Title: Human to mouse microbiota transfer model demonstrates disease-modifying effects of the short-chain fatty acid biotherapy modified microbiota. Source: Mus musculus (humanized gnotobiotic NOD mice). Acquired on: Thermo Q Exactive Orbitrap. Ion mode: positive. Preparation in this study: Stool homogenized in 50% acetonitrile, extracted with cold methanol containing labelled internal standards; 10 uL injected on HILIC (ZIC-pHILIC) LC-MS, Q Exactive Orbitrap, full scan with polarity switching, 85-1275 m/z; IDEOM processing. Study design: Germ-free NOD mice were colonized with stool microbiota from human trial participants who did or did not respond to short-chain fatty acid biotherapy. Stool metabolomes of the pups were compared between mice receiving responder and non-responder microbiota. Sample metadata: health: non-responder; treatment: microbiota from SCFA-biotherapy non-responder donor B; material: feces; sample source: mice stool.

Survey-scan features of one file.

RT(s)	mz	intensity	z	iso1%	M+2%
587	293.1232	1.0e6	-	-	-
587	432.1504	1.0e6	-	-	-
588	253.1184	4.1e6	-	-	-
588	154.0978	3.9e6	-	-	-
588	319.1511	2.4e6	-	-	-
588	225.0976	1.2e6	-	-	-
588	209.0925	1.0e6	-	-	-
588	279.1710	1.0e6	-	-	-
588	394.1700	1.0e6	-	-	-
588	382.1495	1.0e6	-	-	-
589	309.1811	3.9e6	-	-	-
589	239.1030	2.8e6	-	-	-
589	217.0717	1.9e6	-	-	-
589	148.0608	1.5e6	-	-	-
589	358.1124	1.4e6	-	-	-
589	153.0662	1.1e6	-	-	-
589	212.1398	1.0e6	-	-	-
589	178.0538	1.0e6	-	-	-
589	267.1207	1.4e6	-	-	-
589	535.2747	1.3e6	-	-	-
589	415.1800	1.2e6	-	-	-
589	402.1764	1.1e6	-	-	-
590	166.0749	1.7e6	-	-	-
590	329.1345	1.4e6	-	-	-
590	168.0772	1.4e6	-	-	-
591	154.0868	3.0e6	-	-	-
591	586.1773	2.9e6	-	-	-
591	311.1234	2.4e6	-	-	-
591	166.0995	2.3e6	-	-	-
591	258.1690	1.5e6	-	-	-
591	141.1138	1.3e6	-	-	-
591	318.1549	1.1e6	-	-	-
592	246.0979	3.8e6	-	-	-
592	167.0378	3.7e6	-	-	-
592	237.1601	3.6e6	-	-	-
592	113.0347	3.1e6	-	-	-
592	166.0633	3.0e6	-	-	-
592	245.0768	3.0e6	-	-	-
592	164.0746	2.8e6	-	-	-
592	103.0543	2.7e6	-	-	-
592	444.1863	2.3e6	-	-	-
592	131.0493	2.2e6	-	-	-
592	439.1734	1.4e6	-	-	-
592	315.1050	1.4e6	-	-	-
592	267.0975	1.4e6	-	-	-
592	329.0849	1.2e6	-	-	-
592	196.1082	1.1e6	-	-	-
592	360.1883	1.0e6	-	-	-
593	305.1709	3.9e6	-	-	-
593	468.2599	2.6e6	-	-	-
593	320.1345	2.5e6	-	-	-
593	149.0601	2.4e6	-	-	-
593	383.1816	1.8e6	-	-	-
593	166.0677	1.4e6	-	-	-
593	407.1843	1.2e6	-	-	-
593	302.1372	1.1e6	-	-	-
593	388.1862	1.0e6	-	-	-
594	161.0924	1.7e6	-	-	-
594	362.1805	1.1e6	-	-	-
594	408.2012	1.1e6	-	-	-
595	309.1070	1.7e6	-	-	-
596	392.1820	3.9e6	1	25	-
596	378.1187	1.6e6	-	-	-
596	107.0492	1.1e6	-	-	-
597	387.1765	1.8e6	-	-	-
597	250.0740	1.4e6	-	-	-
597	397.1621	1.3e6	-	-	-
597	413.1930	1.2e6	-	-	-
597	421.3067	1.2e6	-	-	-
598	206.0663	4.2e6	-	-	-
598	277.1167	4.1e6	-	-	-
598	118.0653	1.9e6	-	-	-
598	388.1605	1.7e6	-	-	-
598	208.0833	1.6e6	-	-	-
598	389.2399	1.2e6	-	-	-
598	435.1892	1.1e6	-	-	-
598	430.1714	1.1e6	-	-	-
598	469.2644	1.0e6	-	-	-
598	270.1095	3.7e6	-	-	-
598	167.0825	3.5e6	-	-	-
598	129.1049	3.2e6	-	-	-
598	126.0664	3.2e6	-	-	-
598	414.1395	2.7e6	-	-	-
598	238.1280	2.1e6	-	-	-
598	240.1089	2.0e6	-	-	-
598	207.0798	1.4e6	-	-	-
598	385.1617	1.2e6	-	-	-
598	321.1443	1.1e6	-	-	-
598	264.0864	1.1e6	-	-	-
598	229.1437	1.0e6	-	-	-
599	190.0982	3.0e6	-	-	-
599	837.8900	1.4e6	-	-	-
599	395.1817	1.2e6	-	-	-
599	354.1670	1.2e6	-	-	-
599	390.1760	1.1e6	-	-	-
600	426.2238	3.5e6	1	29	-
600	148.1124	1.6e6	-	-	-
601	257.1502	1.8e6	-	-	-
601	325.1626	1.7e6	-	-	-
601	355.1864	1.2e6	-	-	-
602	175.1233	3.0e6	-	-	-
602	183.0770	1.9e6	-	-	-
602	415.1751	1.4e6	-	-	-
602	332.1709	1.3e6	-	-	-
602	219.1137	1.0e6	-	-	-
602	193.0977	1.0e6	-	-	-
603	381.1662	2.2e6	-	-	-
603	129.0548	1.3e6	-	-	-
603	252.9759	1.3e6	-	-	-
603	205.0709	1.3e6	-	-	-
603	394.1706	1.2e6	-	-	-
603	235.1080	1.1e6	-	-	-
603	410.1657	1.0e6	-	-	-
604	359.2656	2.8e6	-	-	-
604	239.1394	2.5e6	-	-	-
604	230.9938	1.9e6	-	-	-
604	326.1441	1.7e6	-	-	-
605	355.1498	1.8e6	-	-	-
605	145.0498	1.1e6	-	-	-
605	201.1238	1.1e6	-	-	-
606	238.0938	4.1e6	-	-	-
606	450.1617	1.8e6	-	-	-
606	367.1649	1.8e6	-	-	-
606	200.1288	1.7e6	-	-	-
606	199.1083	1.7e6	-	-	-
606	338.1237	1.4e6	-	-	-
606	195.0873	1.4e6	-	-	-
606	137.0270	1.4e6	-	-	-
606	304.1826	1.2e6	-	-	-
606	401.1662	1.1e6	-	-	-
606	251.1397	1.1e6	-	-	-
606	331.1000	1.0e6	-	-	-
607	281.1116	4.3e6	-	-	-
607	243.0872	4.3e6	-	-	-
607	224.1143	3.4e6	-	-	-
607	358.1625	3.0e6	-	-	-
607	186.1130	2.2e6	-	-	-
607	232.1297	2.1e6	-	-	-
607	222.1132	1.2e6	-	-	-
608	541.3397	2.6e6	1	38	-
608	415.1800	1.6e6	-	-	-
608	282.0981	1.5e6	-	-	-
608	349.1393	1.3e6	-	-	-
608	304.1656	3.1e6	-	-	-
608	331.1503	1.9e6	-	-	-
608	423.1769	1.0e6	-	-	-
609	337.1390	2.7e6	-	-	-
609	294.1198	2.1e6	-	-	-
609	300.1574	2.0e6	-	-	-
609	266.1244	1.7e6	-	-	-
609	263.1024	1.1e6	-	-	-
609	335.1453	1.0e6	-	-	-
609	356.1325	1.0e6	-	-	-
610	307.1321	5.2e6	-	-	-
610	194.0817	5.2e6	-	-	-
610	159.0279	4.3e6	-	-	-
610	260.1495	4.0e6	-	-	-
610	222.0879	3.3e6	-	-	-
610	138.0432	1.6e6	-	-	-
610	279.1711	1.4e6	-	-	-
610	110.0602	1.2e6	-	-	-
610	185.0926	1.1e6	-	-	-
610	172.1087	1.1e6	-	-	-
610	219.0874	1.0e6	-	-	-
610	352.1525	1.0e6	-	-	-
611	114.0663	4.8e6	-	-	-
611	362.1072	3.3e6	-	-	-
611	231.1171	2.2e6	-	-	-
611	306.1549	2.2e6	-	-	-
611	335.0957	1.2e6	-	-	-
611	371.1808	1.2e6	-	-	-
611	334.1494	1.1e6	-	-	-
612	364.1367	3.4e6	-	-	-
612	233.0661	1.4e6	-	-	-
613	406.1830	3.5e6	-	-	-
613	151.0968	1.9e6	-	-	-
613	453.2353	1.3e6	-	-	-
613	541.1568	1.1e6	-	-	-
614	160.0608	2.2e6	-	-	-
614	358.1974	1.3e6	-	-	-
614	285.1439	1.2e6	-	-	-
614	197.1011	1.1e6	-	-	-
614	452.1648	1.1e6	-	-	-
615	414.2021	1.3e6	-	-	-
615	113.0477	1.3e6	-	-	-
616	457.2033	1.2e6	-	-	-
617	250.0808	3.8e6	-	-	-
617	204.0554	3.6e6	-	-	-
617	453.1596	3.3e6	-	-	-
617	208.0972	2.5e6	-	-	-
617	256.1293	1.6e6	-	-	-
617	219.0975	1.5e6	-	-	-
617	454.1932	1.1e6	-	-	-
617	201.0766	1.1e6	-	-	-
617	423.1798	1.0e6	-	-	-
618	431.1791	4.4e6	1	31	-
618	330.1540	1.5e6	-	-	-
618	184.1085	1.3e6	-	-	-
618	198.0878	3.9e6	-	-	-
618	178.0614	3.6e6	-	-	-
618	218.0928	2.7e6	-	-	-
618	226.1188	2.1e6	-	-	-
618	328.1245	1.6e6	-	-	-
618	280.1045	1.4e6	-	-	-
618	188.0557	1.3e6	-	-	-
618	465.1969	1.3e6	-	-	-
618	204.1466	1.2e6	-	-	-
618	572.1507	1.2e6	-	-	-
618	386.1436	1.2e6	-	-	-
618	446.2249	1.2e6	-	-	-
618	236.1496	1.1e6	-	-	-
619	274.0924	3.2e6	-	-	-
619	167.5995	2.7e6	-	-	-
619	375.1762	2.4e6	-	-	-
619	196.0045	2.1e6	-	-	-
619	228.0739	2.0e6	-	-	-
619	399.0836	1.7e6	-	-	-
619	255.1072	1.5e6	-	-	-
619	318.1184	1.1e6	-	-	-
619	216.1341	1.0e6	-	-	-
620	277.1399	5.1e6	-	-	-
620	377.1017	1.7e6	-	-	-
620	259.0801	1.6e6	-	-	-
620	325.1620	1.4e6	-	-	-
621	115.0867	4.0e6	-	-	-
621	318.1667	3.0e6	-	-	-
621	314.1595	2.9e6	-	-	-
621	192.0871	2.8e6	-	-	-
621	258.1453	2.8e6	-	-	-
621	206.0452	1.6e6	-	-	-
622	204.1188	4.3e6	-	-	-
622	212.1040	2.9e6	-	-	-
622	176.0182	2.2e6	-	-	-
622	218.0486	2.0e6	-	-	-
622	348.1290	1.4e6	-	-	-
622	199.0717	1.4e6	-	-	-
622	155.0455	1.2e6	-	-	-
623	309.1445	3.5e6	-	-	-
623	132.1125	3.1e6	-	-	-
623	132.1219	1.8e6	-	-	-
623	350.1822	1.4e6	-	-	-
623	287.1727	1.1e6	-	-	-
624	305.1170	3.2e6	-	-	-
624	175.0259	2.8e6	-	-	-
625	304.1201	2.5e6	-	-	-
625	294.0961	2.0e6	-	-	-
625	273.1168	2.0e6	-	-	-
625	486.3040	1.6e6	-	-	-
625	447.2162	1.5e6	-	-	-
625	321.1066	1.5e6	-	-	-
625	165.0762	1.5e6	-	-	-
625	310.1495	1.4e6	-	-	-
625	132.0657	1.3e6	-	-	-
625	407.1829	1.3e6	-	-	-
626	243.6560	2.2e6	-	-	-
626	204.1662	1.6e6	-	-	-
626	334.1916	1.4e6	-	-	-
626	299.1605	1.3e6	-	-	-
626	138.0187	1.2e6	-	-	-
626	256.0818	1.0e6	-	-	-
627	132.1126	4.5e6	-	-	-
627	323.1241	2.4e6	-	-	-
627	281.1862	2.0e6	-	-	-
627	221.0927	1.7e6	-	-	-
627	134.1065	1.7e6	-	-	-
627	266.1863	1.4e6	-	-	-
628	260.1609	4.1e6	-	-	-
628	434.2753	3.6e6	-	-	-
628	132.0839	2.7e6	-	-	-
628	370.1617	2.0e6	-	-	-
628	154.0845	1.8e6	-	-	-
628	344.1459	1.7e6	-	-	-
628	209.1290	1.5e6	-	-	-
628	401.1672	1.5e6	-	-	-
628	271.1655	1.4e6	-	-	-
628	317.1711	1.3e6	-	-	-
628	172.0611	1.1e6	-	-	-
628	254.1367	1.0e6	-	-	-
628	341.1691	3.5e6	-	-	-
628	340.1246	2.9e6	-	-	-
628	387.1076	1.6e6	-	-	-
628	204.0145	1.5e6	-	-	-
628	239.1142	1.5e6	-	-	-
628	193.1422	1.2e6	-	-	-
629	467.2511	4.1e6	1	30	-
629	253.1549	2.4e6	-	-	-
629	366.1398	1.9e6	-	-	-
629	234.1337	1.4e6	-	-	-
629	483.2470	1.3e6	-	-	-
629	180.0658	1.1e6	-	-	-
630	348.1776	1.1e6	-	-	-
631	285.1079	5.2e6	-	-	-
631	504.1698	1.7e6	-	-	-
631	268.0817	1.6e6	-	-	-
631	133.0999	1.6e6	-	-	-
631	179.0823	1.2e6	-	-	-
631	358.1119	1.2e6	-	-	-
631	369.1302	1.0e6	-	-	-
632	132.0917	3.8e6	-	-	-
632	142.0865	2.0e6	-	-	-
632	391.1859	1.7e6	-	-	-
632	92.1103	1.5e6	-	-	-
632	220.0826	1.3e6	-	-	-
632	225.0873	1.3e6	-	-	-
633	162.1128	5.2e6	-	-	-
633	398.2042	4.2e6	1	30	-
633	221.1136	4.0e6	-	-	-
633	456.2083	3.6e6	-	-	-
633	374.2174	1.6e6	-	-	-
633	238.1290	1.5e6	-	-	-
633	165.1026	1.5e6	-	-	-
633	203.0559	1.4e6	-	-	-
633	219.1345	1.3e6	-	-	-
634	326.1454	3.6e6	-	-	-
634	236.1031	2.7e6	-	-	-
634	359.1581	1.7e6	-	-	-
634	223.1082	1.5e6	-	-	-
635	322.1402	3.3e6	-	-	-
635	188.1035	2.9e6	-	-	-
635	242.0426	2.9e6	-	-	-
635	228.1234	1.2e6	-	-	-
635	170.0928	1.1e6	-	-	-
635	233.0663	9.9e5	-	-	-
636	114.0550	4.4e6	-	-	-
636	251.1031	3.3e6	-	-	-
636	204.0100	2.4e6	-	-	-
636	189.1237	1.3e6	-	-	-
636	286.0912	1.2e6	-	-	-
636	277.0922	1.0e6	-	-	-
637	156.0659	5.3e6	-	-	-
637	347.0954	5.0e6	-	-	-
637	245.1131	3.8e6	-	-	-
637	248.0510	2.9e6	-	-	-
637	475.1931	2.1e6	-	-	-
637	320.1341	1.7e6	-	-	-
637	354.2063	1.1e6	-	-	-
638	268.1178	4.4e6	-	-	-
638	449.2321	4.2e6	1	28	-
638	146.0717	2.1e6	-	-	-
638	179.1069	1.6e6	-	-	-
638	410.2018	1.5e6	-	-	-
638	310.1284	1.1e6	-	-	-
638	236.1497	1.1e6	-	-	-
638	279.1082	1.1e6	-	-	-
638	230.0839	1.0e6	-	-	-
638	250.1426	1.0e6	-	-	-
638	142.0502	2.5e6	-	-	-
638	141.0661	2.0e6	-	-	-
638	267.0971	1.1e6	-	-	-
638	373.2552	1.1e6	-	-	-
638	464.1766	1.0e6	-	-	-
639	175.1083	4.6e6	-	-	-
639	204.0611	4.3e6	-	-	-
639	364.1719	2.9e6	-	-	-
639	196.0614	2.6e6	-	-	-
639	355.2232	2.3e6	-	-	-
639	197.0924	2.1e6	-	-	-
639	152.0709	1.6e6	-	-	-
639	437.2404	1.3e6	-	-	-
639	209.0923	1.0e6	-	-	-
640	213.0777	5.0e6	-	-	-
640	146.0815	4.1e6	-	-	-
640	156.0771	3.7e6	-	-	-
640	231.0976	1.8e6	-	-	-
640	556.1667	1.8e6	-	-	-
640	294.1085	1.3e6	-	-	-
640	210.1132	1.2e6	-	-	-
641	250.1291	4.7e6	-	-	-
641	221.1541	3.2e6	-	-	-
641	368.1337	2.7e6	-	-	-
641	291.0852	1.8e6	-	-	-
641	318.1180	1.0e6	-	-	-
642	256.1399	2.4e6	-	-	-
642	433.1226	2.4e6	-	-	-
642	354.1666	1.9e6	-	-	-
642	356.1478	1.7e6	-	-	-
642	245.1499	1.5e6	-	-	-
643	285.1701	4.8e6	-	-	-
643	164.0921	4.7e6	-	-	-
643	240.0869	3.0e6	-	-	-
643	208.0282	2.9e6	-	-	-
643	329.1346	1.9e6	-	-	-
643	188.1287	1.6e6	-	-	-
643	115.0756	1.6e6	-	-	-
643	223.0937	1.3e6	-	-	-
643	341.2631	1.1e6	-	-	-
644	236.1137	3.2e6	-	-	-
644	186.1131	3.2e6	-	-	-
644	220.1084	2.7e6	-	-	-
644	246.1452	2.6e6	-	-	-
644	119.0858	2.4e6	-	-	-
644	249.1484	2.1e6	-	-	-
644	337.1410	1.8e6	-	-	-
644	280.0923	1.4e6	-	-	-
644	196.1183	1.3e6	-	-	-
644	581.1622	1.3e6	-	-	-
645	217.0979	5.0e6	-	-	-
645	325.1627	3.4e6	-	-	-
645	159.1174	3.2e6	-	-	-
645	222.0773	2.6e6	-	-	-
